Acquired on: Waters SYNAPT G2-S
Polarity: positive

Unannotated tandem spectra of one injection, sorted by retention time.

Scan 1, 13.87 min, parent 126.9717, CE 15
{"mzs": [127.0538], "intensities": [999]}

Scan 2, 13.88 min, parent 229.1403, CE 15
{"mzs": [132.9034,150.9123,229.1434,168.9252,191.9432,149.9053,150.9182,175.1086,113.9708,112.9195,147.8918,115.9668,220.0532,130.9124], "intensities": [999,271,213,179,111,100,82,65,57,54,54,54,54,51]}

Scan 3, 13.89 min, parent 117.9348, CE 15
{"mzs": [118.0867], "intensities": [999]}

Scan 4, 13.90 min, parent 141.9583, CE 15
{"mzs": [103.7405,112.9910], "intensities": [999,944]}

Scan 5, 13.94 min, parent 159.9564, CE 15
{"mzs": [132.0807,100.0802,142.8246,139.8439,118.1070,127.8370,107.9720,113.9645,102.0787,109.0556], "intensities": [999,970,913,714,599,599,485,457,428,428]}

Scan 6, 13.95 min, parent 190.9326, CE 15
{"mzs": [113.9534,132.9058,141.9304,151.9106,150.9121,100.9408,100.9316,107.9608,138.1456], "intensities": [999,454,409,348,333,288,269,242,212]}

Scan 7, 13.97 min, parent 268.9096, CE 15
{"mzs": [132.9039,166.9331,149.9079,149.9030,148.9221,150.9155,262.8516,130.9079,193.9122,140.0673,133.9027,149.9321,173.8701,150.9397], "intensities": [999,607,545,483,349,247,234,200,195,178,173,173,161,156]}

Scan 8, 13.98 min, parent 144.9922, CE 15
{"mzs": [126.0644,101.0369], "intensities": [999,363]}

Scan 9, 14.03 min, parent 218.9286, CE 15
{"mzs": [132.9021,133.9105,212.8718,178.9762,163.0692,162.9716,120.9529,113.9493,158.9679,177.0330,121.0642,140.9675,111.8932,116.9527], "intensities": [999,864,270,258,236,235,225,222,213,213,202,180,168,168]}

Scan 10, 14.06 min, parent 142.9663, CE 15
{"mzs": [136.5927,135.5938,135.7555,123.4480,107.2004,108.8339,108.2049,106.9132,101.8661,102.0096,134.6420], "intensities": [999,920,894,781,710,605,526,421,394,394,394]}

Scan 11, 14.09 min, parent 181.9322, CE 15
{"mzs": [131.1024,129.2087,101.8966], "intensities": [999,894,841]}

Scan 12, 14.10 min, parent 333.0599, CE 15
{"mzs": [333.0568,202.8973,144.8659,320.7551,259.8168,322.7663,292.7732,294.1397,321.7598,218.8415,205.8781,149.0247,249.8301,215.7913], "intensities": [999,458,371,371,347,297,285,285,272,248,235,223,210,198]}

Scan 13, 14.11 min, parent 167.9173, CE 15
{"mzs": [141.0569,154.0651,125.9518,126.9472,141.0685], "intensities": [999,811,584,470,439]}

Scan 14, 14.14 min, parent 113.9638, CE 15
{"mzs": [109.8806,103.0143,108.8707,109.8755], "intensities": [999,833,749,749]}

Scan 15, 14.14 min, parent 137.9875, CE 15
{"mzs": [138.0606], "intensities": [999]}

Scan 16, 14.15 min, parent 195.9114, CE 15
{"mzs": [180.8315,138.9596,131.0527,113.9397,171.8560], "intensities": [999,768,692,615,577]}

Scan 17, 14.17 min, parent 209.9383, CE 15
{"mzs": [150.9147,149.9063,113.9527,147.9142,132.9006,113.9632,167.9160,193.1210,194.0941,128.0604,104.9559,100.9336,168.9220,103.9525], "intensities": [999,952,921,656,602,434,421,421,406,359,343,328,328,312]}

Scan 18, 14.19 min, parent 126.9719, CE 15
{"mzs": [119.7570,100.0159,114.9646,112.4041,119.2564,106.8260,108.6750], "intensities": [999,823,823,646,486,411,411]}

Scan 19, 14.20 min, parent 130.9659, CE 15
{"mzs": [123.4648,124.2708], "intensities": [999,833]}

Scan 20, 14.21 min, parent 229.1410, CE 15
{"mzs": [128.8711,150.9129,203.1966,168.9258,132.9043,146.0450,149.9038,112.9552,229.1390,168.9196,133.1233,219.1707,146.9178,133.9903], "intensities": [999,759,684,601,584,373,373,274,264,263,261,249,248,236]}

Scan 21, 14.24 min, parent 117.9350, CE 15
{"mzs": [107.0231], "intensities": [999]}

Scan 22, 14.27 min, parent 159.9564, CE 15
{"mzs": [152.0000,130.8667,127.9390,105.8991,117.0684,127.1049,156.9267,128.9873,125.1169,145.0662], "intensities": [999,589,535,518,464,446,392,375,339,303]}

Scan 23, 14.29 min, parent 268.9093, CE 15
{"mzs": [149.9059,132.9046,166.9329,148.9228,170.8772,189.9337,167.9246,204.8446,149.9104,128.9089,167.9190,150.9047,181.0820,209.9368], "intensities": [999,991,538,415,324,266,244,227,224,201,192,181,175,162]}

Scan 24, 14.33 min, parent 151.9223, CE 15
{"mzs": [113.9645,111.0183,118.9838,103.1030,145.0049,109.9673,137.1657,104.9121,110.0601], "intensities": [999,299,260,236,173,150,150,118,110]}

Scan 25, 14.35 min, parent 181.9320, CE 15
{"mzs": [145.0343,115.0553,130.1661,113.8547,105.0711], "intensities": [999,594,482,432,405]}

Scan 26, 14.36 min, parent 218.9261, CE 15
{"mzs": [118.9222,149.0235,119.9727,210.1503,132.9041,185.0745,159.9553,133.9129,100.8959,131.9161,137.1070,152.9524,193.0589], "intensities": [999,999,680,680,638,595,489,487,446,383,383,340,319]}

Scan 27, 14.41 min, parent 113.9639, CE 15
{"mzs": [112.6049,113.9648], "intensities": [999,404]}

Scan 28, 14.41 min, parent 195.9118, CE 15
{"mzs": [120.9548,153.0723,135.9694,138.9587,135.9465,118.9206,176.9164], "intensities": [999,962,850,814,775,555,518]}

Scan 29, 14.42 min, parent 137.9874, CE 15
{"mzs": [99.9998,122.3244], "intensities": [999,869]}

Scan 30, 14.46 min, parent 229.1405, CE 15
{"mzs": [132.9037,150.9123,175.1543,153.1335,119.9662,135.9599,163.8786,142.9277,226.2550,175.9837,130.9095,134.9037,116.9527,164.0286], "intensities": [999,804,455,390,382,382,325,300,300,284,276,276,268,260]}

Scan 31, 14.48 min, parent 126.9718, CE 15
{"mzs": [102.5319], "intensities": [999]}

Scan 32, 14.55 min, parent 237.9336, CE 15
{"mzs": [133.9110,132.9028,149.9106,150.9131,151.9220,133.9154,167.9135,218.9253,133.9056,189.9102,116.9504,201.8629,133.0596,196.9116], "intensities": [999,389,367,313,254,173,156,152,136,132,127,122,108,108]}

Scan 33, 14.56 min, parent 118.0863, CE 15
{"mzs": [118.0829], "intensities": [999]}

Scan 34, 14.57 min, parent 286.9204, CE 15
{"mzs": [273.1556,210.8719,198.0157,209.8706,267.9523,168.9237,148.9195,131.9326,201.9034,206.8390,111.8824,144.8695,127.8645,133.8979], "intensities": [999,888,729,729,666,602,539,444,444,428,412,412,380,379]}

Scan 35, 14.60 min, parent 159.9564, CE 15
{"mzs": [157.0023,131.0685,106.9043,139.0834,155.9428,101.0846,124.9566], "intensities": [999,622,528,490,489,283,283]}

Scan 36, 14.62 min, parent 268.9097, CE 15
{"mzs": [132.9020,174.9004,225.9460,178.0767,184.9402,151.9244,166.9343,149.9105,167.9112,147.9113,106.0651,150.9154,144.1392,198.9368], "intensities": [999,652,546,533,519,473,453,440,400,373,360,360,346,346]}

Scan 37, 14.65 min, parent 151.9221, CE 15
{"mzs": [111.7778,143.2040,126.6205,146.4495,109.6077,120.2328,133.7815,110.5953,116.2773,136.5337,137.1673,139.1143,126.6019], "intensities": [999,924,874,823,749,749,647,599,475,475,447,400,375]}

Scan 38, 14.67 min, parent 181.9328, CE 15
{"mzs": [128.0034,135.0675], "intensities": [999,959]}

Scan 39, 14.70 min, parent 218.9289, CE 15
{"mzs": [166.0975,114.9571,118.9225,177.0469], "intensities": [999,941,904,714]}

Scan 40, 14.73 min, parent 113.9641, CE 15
{"mzs": [110.0223,102.1314,102.8819,102.4236], "intensities": [999,739,690,608]}

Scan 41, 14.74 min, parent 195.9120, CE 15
{"mzs": [110.0712,136.9332,166.0719,121.0701,153.9108,100.9540,126.9802,127.8932,178.1337], "intensities": [999,671,406,328,328,297,234,234,219]}

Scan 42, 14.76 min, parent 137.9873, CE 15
{"mzs": [105.4274], "intensities": [999]}

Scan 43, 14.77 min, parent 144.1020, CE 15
{"mzs": [144.1015], "intensities": [999]}

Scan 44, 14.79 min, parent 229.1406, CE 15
{"mzs": [132.9048,150.9130,210.1484,146.0865,128.8729,191.9406,205.1578,151.0394,130.9079,151.9219,141.0661,218.0928,114.9570,132.8986], "intensities": [999,959,522,362,354,328,269,219,210,202,194,194,191,190]}

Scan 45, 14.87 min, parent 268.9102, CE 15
{"mzs": [123.0429,105.0682,132.9039,111.0915,112.1195,137.1495,208.8848,186.9307,151.9998,242.1036,147.0916,148.9249,212.2075,247.0527], "intensities": [999,964,962,806,789,683,666,631,579,579,561,508,508,491]}

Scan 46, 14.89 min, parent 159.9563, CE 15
{"mzs": [129.8971,156.7718,133.0470,129.0673], "intensities": [999,977,648,543]}

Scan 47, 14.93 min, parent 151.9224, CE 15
{"mzs": [110.0623,109.0626,100.0510,150.0472,135.0308,136.0408,106.0648], "intensities": [999,799,579,519,500,500,300]}

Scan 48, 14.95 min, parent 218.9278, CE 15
{"mzs": [137.0618,115.9669,133.9110,121.0678], "intensities": [999,711,678,642]}
